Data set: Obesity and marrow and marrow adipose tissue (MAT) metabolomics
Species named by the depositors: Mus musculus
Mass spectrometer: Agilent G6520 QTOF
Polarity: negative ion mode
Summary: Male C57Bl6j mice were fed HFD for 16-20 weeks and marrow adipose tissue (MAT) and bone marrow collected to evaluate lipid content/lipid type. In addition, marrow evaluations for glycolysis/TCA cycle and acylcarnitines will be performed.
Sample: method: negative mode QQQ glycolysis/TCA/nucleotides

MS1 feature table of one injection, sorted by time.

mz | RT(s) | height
212.931 | 570 | 9.7e2
152.939 | 570 | 8.2e2
270.906 | 571 | 8.5e2
270.899 | 572 | 8.4e2
297.030 | 572 | 8.3e2
258.849 | 572 | 7.7e2
265.149 | 573 | 1.0e3
232.995 | 574 | 1.9e3
233.041 | 574 | 1.3e3
172.839 | 574 | 7.7e2
366.890 | 575 | 1.5e3
198.895 | 575 | 8.2e2
486.252 | 575 | 7.8e2
470.254 | 577 | 9.8e2
241.219 | 579 | 1.3e3
116.930 | 579 | 8.1e2
280.983 | 581 | 8.6e2
257.930 | 582 | 7.7e2
136.934 | 582 | 7.7e2
233.047 | 583 | 1.2e3
311.909 | 584 | 8.4e2
290.070 | 585 | 8.3e2
234.998 | 585 | 8.0e2
268.903 | 587 | 1.9e3
132.916 | 587 | 9.7e2
348.878 | 588 | 8.2e2
195.035 | 589 | 9.9e2
232.996 | 591 | 2.0e3
330.978 | 591 | 1.1e3
208.073 | 593 | 1.3e3
269.250 | 593 | 8.4e2
268.902 | 594 | 1.7e3
586.346 | 595 | 1.5e3
297.081 | 595 | 9.2e2
502.253 | 595 | 8.4e2
177.039 | 597 | 1.1e3
489.280 | 597 | 1.1e3
314.908 | 599 | 1.1e3
502.260 | 599 | 8.2e2
270.800 | 599 | 8.1e2
330.089 | 599 | 7.7e2
329.092 | 600 | 1.6e3
180.992 | 601 | 1.1e3
272.888 | 601 | 1.0e3
488.272 | 604 | 9.2e2
230.988 | 606 | 1.1e3
253.008 | 606 | 1.0e3
367.064 | 606 | 9.1e2
270.901 | 606 | 8.9e2
372.137 | 606 | 8.6e2
503.276 | 607 | 1.1e3
486.254 | 607 | 1.1e3
176.984 | 607 | 8.9e2
501.268 | 608 | 8.5e2
119.024 | 609 | 1.2e3
198.957 | 609 | 9.7e2
472.249 | 609 | 8.8e2
366.891 | 610 | 1.4e3
250.041 | 610 | 1.3e3
390.131 | 610 | 8.3e2
331.108 | 611 | 1.6e3
297.028 | 614 | 8.0e2
423.097 | 614 | 7.7e2
347.092 | 616 | 2.0e3
211.934 | 616 | 1.1e3
314.910 | 617 | 1.0e3
280.986 | 617 | 8.6e2
473.264 | 617 | 7.9e2
212.931 | 619 | 1.1e3
209.069 | 619 | 8.8e2
431.182 | 619 | 8.1e2
343.112 | 619 | 7.8e2
285.104 | 621 | 1.1e3
195.039 | 621 | 1.0e3
502.252 | 622 | 1.1e3
270.900 | 624 | 9.1e2
253.009 | 625 | 1.1e3
289.914 | 625 | 9.3e2
289.911 | 626 | 1.3e3
257.929 | 626 | 9.1e2
290.074 | 626 | 9.0e2
488.278 | 626 | 8.1e2
529.295 | 627 | 1.1e3
285.101 | 628 | 1.4e3
223.048 | 628 | 9.3e2
209.064 | 628 | 7.9e2
470.259 | 629 | 1.7e3
227.202 | 629 | 1.1e3
318.071 | 629 | 1.1e3
230.985 | 629 | 9.0e2
277.057 | 629 | 8.1e2
152.885 | 630 | 1.1e3
366.889 | 631 | 1.5e3
391.123 | 632 | 7.8e2
195.044 | 633 | 1.3e3
290.071 | 633 | 8.9e2
275.105 | 633 | 8.0e2
119.020 | 634 | 1.0e3
330.085 | 634 | 9.4e2
272.886 | 636 | 1.0e3
488.265 | 636 | 9.9e2
209.069 | 637 | 9.1e2
253.013 | 638 | 1.2e3
227.203 | 639 | 1.2e3
230.989 | 639 | 1.1e3
297.032 | 640 | 1.1e3
333.103 | 640 | 9.1e2
404.992 | 640 | 8.2e2
212.929 | 641 | 9.7e2
193.055 | 642 | 1.2e3
502.256 | 642 | 1.1e3
431.184 | 642 | 9.2e2
257.933 | 642 | 8.4e2
403.000 | 643 | 1.6e3
177.041 | 643 | 1.0e3
272.883 | 643 | 9.0e2
431.178 | 644 | 8.2e2
531.294 | 644 | 7.9e2
250.040 | 645 | 1.6e3
445.229 | 645 | 9.0e2
500.259 | 645 | 8.0e2
471.253 | 645 | 7.7e2
290.909 | 646 | 1.0e3
306.062 | 646 | 8.2e2
380.978 | 647 | 1.0e3
155.867 | 648 | 9.9e2
318.069 | 649 | 1.3e3
116.967 | 649 | 9.9e2
419.213 | 649 | 9.1e2
391.122 | 649 | 7.8e2
251.033 | 651 | 8.4e2
326.024 | 652 | 1.9e3
461.269 | 652 | 1.4e3
488.271 | 652 | 1.2e3
328.023 | 652 | 9.5e2
313.910 | 652 | 8.6e2
367.067 | 653 | 1.1e3
501.269 | 653 | 1.0e3
280.984 | 653 | 9.8e2
325.182 | 653 | 8.7e2
340.038 | 653 | 8.3e2
172.841 | 653 | 8.2e2
257.927 | 654 | 9.3e2
415.178 | 654 | 9.0e2
421.227 | 654 | 8.9e2
317.095 | 655 | 1.8e3
155.868 | 655 | 8.2e2
195.040 | 656 | 1.2e3
330.087 | 656 | 1.1e3
275.105 | 656 | 7.7e2
343.110 | 658 | 8.6e2
502.254 | 659 | 1.4e3
471.260 | 659 | 9.4e2
259.921 | 659 | 8.5e2
211.934 | 660 | 9.6e2
515.284 | 661 | 1.7e3
317.092 | 661 | 1.5e3
285.104 | 661 | 1.1e3
319.095 | 661 | 7.9e2
446.234 | 662 | 9.7e2
474.239 | 662 | 8.1e2
330.977 | 663 | 1.2e3
290.910 | 663 | 1.0e3
280.070 | 663 | 9.8e2
250.043 | 664 | 1.6e3
275.056 | 664 | 1.1e3
311.910 | 664 | 9.4e2
259.925 | 665 | 9.4e2
530.299 | 665 | 9.1e2
257.929 | 666 | 1.2e3
212.931 | 666 | 1.2e3
325.183 | 666 | 8.9e2
391.123 | 667 | 8.5e2
543.288 | 668 | 8.8e2
180.992 | 670 | 1.1e3
417.183 | 670 | 7.6e2
291.100 | 671 | 1.1e3
463.259 | 671 | 9.4e2
333.108 | 671 | 8.7e2
137.037 | 672 | 2.1e3
317.097 | 672 | 1.9e3
501.270 | 672 | 1.1e3
241.221 | 672 | 8.3e2
280.986 | 672 | 7.7e2
431.184 | 673 | 1.1e3
281.251 | 673 | 9.8e2
340.042 | 673 | 8.8e2
263.060 | 674 | 1.1e3
516.277 | 674 | 8.3e2
474.247 | 675 | 1.0e3
128.034 | 675 | 9.9e2
289.093 | 675 | 9.5e2
528.286 | 675 | 9.1e2
389.124 | 676 | 2.1e3
462.266 | 676 | 8.9e2
330.087 | 677 | 1.1e3
445.230 | 677 | 1.0e3
359.113 | 677 | 8.7e2
335.907 | 677 | 7.9e2
290.073 | 678 | 1.0e3
